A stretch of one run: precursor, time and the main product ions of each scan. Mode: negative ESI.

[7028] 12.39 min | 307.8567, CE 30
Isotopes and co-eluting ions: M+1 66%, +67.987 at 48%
[173.8712, 100]

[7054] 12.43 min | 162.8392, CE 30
[145.8887, 100]

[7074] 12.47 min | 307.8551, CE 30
[129.8814, 100]

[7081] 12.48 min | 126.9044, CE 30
[126.9051, 100]

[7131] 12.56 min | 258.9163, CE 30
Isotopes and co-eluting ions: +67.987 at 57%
[102.9481, 100]

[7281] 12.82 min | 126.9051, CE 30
[126.9052, 100]

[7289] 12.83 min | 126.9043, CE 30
[120.9800, 100]

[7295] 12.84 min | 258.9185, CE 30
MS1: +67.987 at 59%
[102.9490, 100]

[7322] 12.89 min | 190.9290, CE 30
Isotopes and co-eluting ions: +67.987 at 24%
[100.9332, 100]

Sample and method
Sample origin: Ipomoea batatas
Acquired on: Shimadzu LCMS-9030
Preparation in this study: Leaves ground in liquid nitrogen, extracted with 80% ice-cold methanol, sonicated, centrifuged, filtered (0.22 µm). Reversed-phase C18 UHPLC, Shimadzu LCMS-9030 qTOF, negative mode.
Material: leaves
Strain: Jane
Method: reversed-phase C18, negative mode, Shimadzu LCMS-9030 qTOF
Extract: 80% methanol
Title: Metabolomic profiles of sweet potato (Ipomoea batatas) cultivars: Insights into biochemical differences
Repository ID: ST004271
